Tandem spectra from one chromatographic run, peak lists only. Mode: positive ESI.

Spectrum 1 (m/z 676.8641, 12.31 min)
  129.9912 (120)
  158.9648 (118)
  200.9532 (999)
  226.9520 (275)
  265.9589 (145)
  266.9765 (124)
  268.9444 (122)
  270.9748 (126)
  276.9434 (124)
  336.9276 (338)
  362.9220 (169)
  403.9406 (114)
  404.9176 (271)
  581.3102 (126)

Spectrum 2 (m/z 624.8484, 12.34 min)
  158.9653 (266)
  177.0171 (212)
  200.9535 (575)
  216.9265 (293)
  218.9212 (494)
  226.9531 (999)
  270.9850 (168)
  285.9453 (185)
  294.9387 (346)
  311.2959 (192)
  335.1750 (172)
  352.0363 (175)
  352.8957 (195)
  562.3199 (175)

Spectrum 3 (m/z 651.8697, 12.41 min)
  90.9803 (232)
  129.9900 (239)
  135.0034 (194)
  200.9560 (225)
  217.9207 (219)
  226.9508 (999)
  242.9282 (354)
  243.9434 (520)
  310.9283 (198)
  336.9251 (281)
  378.9218 (232)
  379.9104 (208)
  445.3868 (222)
  451.2718 (246)

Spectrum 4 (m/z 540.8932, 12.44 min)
  123.0414 (133)
  135.0060 (133)
  158.9607 (195)
  192.1000 (102)
  198.9482 (100)
  200.9525 (999)
  226.9621 (114)
  227.9580 (102)
  242.9315 (104)
  243.9500 (112)
  265.9763 (110)
  268.1032 (100)
  325.1327 (120)
  538.5876 (172)

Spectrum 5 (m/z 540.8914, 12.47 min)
  132.9876 (179)
  135.0074 (143)
  150.1302 (132)
  158.9618 (135)
  159.9670 (140)
  174.9335 (138)
  200.9528 (999)
  201.9657 (132)
  207.0973 (153)
  226.9516 (127)
  341.1171 (161)
  394.1571 (135)
  471.2758 (130)
  479.3415 (150)

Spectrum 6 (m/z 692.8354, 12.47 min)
  135.0519 (225)
  158.9627 (403)
  200.9550 (218)
  216.9223 (999)
  226.9518 (832)
  265.9630 (327)
  266.0149 (225)
  285.9309 (203)
  336.9378 (229)
  338.9373 (193)
  352.8814 (309)
  419.0548 (218)
  421.9278 (305)
  422.8784 (211)

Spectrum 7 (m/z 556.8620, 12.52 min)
  147.0015 (219)
  158.9664 (377)
  200.9493 (176)
  203.1107 (176)
  216.9200 (740)
  218.9196 (172)
  226.9231 (172)
  226.9507 (999)
  270.2915 (172)
  271.0150 (176)
  295.0183 (190)
  298.9246 (237)
  346.1761 (208)
  554.3633 (363)

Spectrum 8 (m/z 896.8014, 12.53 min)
  217.1113 (216)
  226.9541 (999)
  270.9705 (210)
  294.9370 (185)
  365.2533 (210)
  430.9117 (357)
  473.9251 (182)
  488.8749 (200)
  556.8439 (266)
  557.8697 (216)
  566.9164 (207)
  624.8590 (260)
  625.8554 (238)
  760.8163 (188)

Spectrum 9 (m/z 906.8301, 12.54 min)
  90.9861 (196)
  129.9824 (145)
  160.9707 (153)
  174.9391 (140)
  226.9525 (607)
  294.9399 (263)
  362.9258 (999)
  363.9332 (161)
  430.9132 (948)
  431.9495 (148)
  434.2357 (153)
  498.9047 (642)
  566.8863 (387)
  634.8813 (161)

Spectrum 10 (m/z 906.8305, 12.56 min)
  158.9637 (255)
  213.1274 (145)
  226.9524 (785)
  227.9650 (166)
  294.9437 (275)
  362.9245 (632)
  430.9162 (999)
  447.9133 (143)
  470.8333 (145)
  498.9021 (466)
  499.1030 (178)
  566.8905 (487)
  634.8669 (186)
  702.8558 (171)

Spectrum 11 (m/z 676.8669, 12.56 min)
  147.0042 (141)
  158.9701 (269)
  200.9526 (999)
  200.9878 (133)
  226.9528 (481)
  233.9168 (128)
  234.9040 (143)
  336.9318 (621)
  349.1974 (128)
  362.9314 (121)
  421.2476 (136)
  447.9086 (141)
  448.9240 (143)
  503.4384 (161)

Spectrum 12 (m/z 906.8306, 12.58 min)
  158.9643 (232)
  177.0550 (178)
  226.9531 (945)
  249.1609 (164)
  294.9381 (217)
  362.9319 (978)
  430.9162 (987)
  431.9251 (229)
  498.9001 (999)
  566.8912 (809)
  573.8632 (181)
  634.8864 (235)
  770.8530 (190)
  778.5604 (190)

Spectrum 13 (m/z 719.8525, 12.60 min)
  158.9660 (412)
  197.9655 (160)
  216.9188 (320)
  226.9572 (999)
  242.9301 (495)
  243.9457 (389)
  256.9646 (220)
  294.9480 (547)
  332.2718 (157)
  336.9210 (163)
  362.9268 (260)
  380.0025 (209)
  404.9272 (186)
  574.8362 (189)

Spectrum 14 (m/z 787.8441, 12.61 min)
  158.9652 (166)
  226.9486 (999)
  265.9734 (219)
  294.9514 (250)
  378.9149 (225)
  430.9148 (228)
  447.9022 (234)
  498.8882 (259)
  514.8732 (173)
  515.8872 (194)
  516.0447 (163)
  582.8645 (219)
  651.8641 (166)
  717.6256 (170)

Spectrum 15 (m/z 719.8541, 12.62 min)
  158.9682 (212)
  201.9549 (158)
  226.9514 (999)
  227.9523 (160)
  242.9380 (193)
  243.9454 (164)
  294.1948 (132)
  310.9243 (185)
  311.9304 (234)
  336.9210 (130)
  362.9281 (195)
  379.9150 (146)
  411.1815 (117)
  429.1212 (115)

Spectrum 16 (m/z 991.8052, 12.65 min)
  226.9498 (999)
  362.9233 (213)
  394.8880 (307)
  430.9167 (338)
  446.8953 (284)
  447.9021 (358)
  496.9193 (193)
  514.8907 (190)
  515.8826 (346)
  583.8751 (247)
  634.8860 (233)
  650.8559 (264)
  651.8679 (221)
  702.8630 (210)

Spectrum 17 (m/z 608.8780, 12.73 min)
  135.0025 (155)
  158.9663 (246)
  200.9529 (999)
  205.0494 (153)
  218.9212 (139)
  226.9507 (249)
  270.9803 (209)
  311.1446 (158)
  336.9276 (372)
  353.1533 (150)
  363.1867 (161)
  421.2177 (147)
  466.3989 (158)
  577.4697 (131)

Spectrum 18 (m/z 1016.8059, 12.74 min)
  132.9925 (222)
  216.9255 (205)
  226.9539 (999)
  336.9175 (249)
  338.9600 (198)
  362.9272 (232)
  472.9148 (433)
  473.8986 (327)
  474.0589 (191)
  540.8874 (948)
  566.8889 (222)
  608.8827 (702)
  676.8737 (392)
  696.9946 (228)

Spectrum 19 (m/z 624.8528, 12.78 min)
  133.9005 (165)
  158.9615 (187)
  162.0506 (141)
  200.9537 (276)
  216.9212 (528)
  217.1080 (184)
  218.9215 (160)
  226.9521 (999)
  299.9089 (171)
  336.9279 (162)
  340.3641 (146)
  352.9062 (157)
  412.8575 (141)
  622.3727 (157)

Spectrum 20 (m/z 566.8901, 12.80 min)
  150.9316 (39)
  158.9649 (558)
  196.1153 (43)
  200.9491 (51)
  226.0157 (41)
  226.9530 (999)
  227.9546 (137)
  231.9301 (70)
  240.9325 (51)
  263.1284 (41)
  294.9363 (110)
  337.1967 (42)
  437.1902 (55)
  504.8586 (45)

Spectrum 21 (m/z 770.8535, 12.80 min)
  90.9768 (73)
  158.9658 (189)
  216.9179 (62)
  226.9517 (999)
  243.9475 (63)
  294.9386 (276)
  297.9964 (67)
  326.8972 (76)
  362.9289 (676)
  362.9825 (88)
  399.0771 (69)
  430.9170 (275)
  469.9305 (65)
  568.0876 (65)

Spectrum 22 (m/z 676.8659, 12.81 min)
  158.9610 (173)
  226.9496 (401)
  265.9620 (154)
  270.9825 (225)
  294.9432 (160)
  336.9289 (999)
  337.9500 (173)
  404.9096 (634)
  405.9205 (184)
  447.9017 (171)
  472.8979 (349)
  498.9163 (171)
  575.3492 (173)
  650.9219 (146)

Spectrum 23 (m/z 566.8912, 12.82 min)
  90.9691 (38)
  109.1064 (38)
  158.9643 (536)
  159.9653 (120)
  174.9523 (35)
  226.2188 (44)
  226.9526 (999)
  227.9534 (72)
  228.9599 (38)
  294.9436 (82)
  362.9274 (40)
  363.2397 (46)
  366.8977 (61)
  437.1893 (36)

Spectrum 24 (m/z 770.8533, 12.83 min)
  90.9786 (60)
  158.9602 (98)
  226.9525 (999)
  226.9940 (48)
  227.9503 (91)
  294.9386 (337)
  297.0004 (46)
  343.0981 (46)
  359.1737 (43)
  362.9275 (526)
  363.9341 (50)
  430.9134 (192)
  431.9134 (118)
  502.0222 (55)

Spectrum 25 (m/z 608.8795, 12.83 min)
  200.9518 (467)
  226.9519 (311)
  271.9886 (146)
  291.1169 (120)
  327.1852 (125)
  336.9274 (999)
  338.9635 (163)
  394.3277 (120)
  404.9210 (146)
  406.9374 (120)
  447.9110 (120)
  472.9046 (172)
  498.8968 (172)
  547.8312 (146)

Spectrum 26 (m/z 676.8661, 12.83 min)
  81.9506 (127)
  135.0079 (137)
  200.9527 (999)
  226.9530 (528)
  244.9583 (148)
  265.9632 (123)
  324.9894 (127)
  325.2011 (127)
  333.0392 (123)
  336.9271 (721)
  339.0991 (151)
  341.1692 (146)
  404.9184 (167)
  514.8909 (239)

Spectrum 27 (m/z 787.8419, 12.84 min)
  158.9666 (234)
  200.9577 (183)
  226.9519 (999)
  242.9224 (223)
  294.9394 (391)
  310.9401 (217)
  362.9290 (243)
  378.9184 (291)
  380.9551 (217)
  430.9037 (214)
  430.9326 (237)
  447.9052 (243)
  515.7686 (174)
  515.8880 (225)

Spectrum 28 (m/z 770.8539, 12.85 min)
  158.9640 (74)
  226.8417 (72)
  226.9523 (999)
  248.1519 (67)
  294.9404 (230)
  301.2165 (70)
  362.9311 (552)
  363.9276 (90)
  366.8937 (69)
  378.9067 (65)
  430.9100 (185)
  498.9109 (102)
  499.9041 (77)
  566.8763 (79)

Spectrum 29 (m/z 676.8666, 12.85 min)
  158.9628 (256)
  200.9567 (722)
  226.9523 (460)
  336.9274 (999)
  362.9291 (766)
  379.9301 (190)
  401.3016 (193)
  404.9161 (579)
  406.9185 (250)
  470.3695 (273)
  472.9170 (220)
  474.9520 (193)
  566.9058 (253)
  583.9051 (186)

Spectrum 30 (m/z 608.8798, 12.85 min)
  129.9864 (103)
  132.9832 (122)
  135.0031 (172)
  136.1111 (111)
  158.9652 (165)
  175.9566 (114)
  200.9530 (999)
  226.9502 (268)
  265.1039 (124)
  265.9558 (219)
  270.9675 (135)
  336.9351 (189)
  404.9178 (105)
  539.2936 (126)

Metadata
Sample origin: Acropora yongei
Acquired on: maXis
Sample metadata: extract: 70% methanol; method: C18 UPLC, positive ESI, maXis Q-TOF; material: coral tissue extract
Title: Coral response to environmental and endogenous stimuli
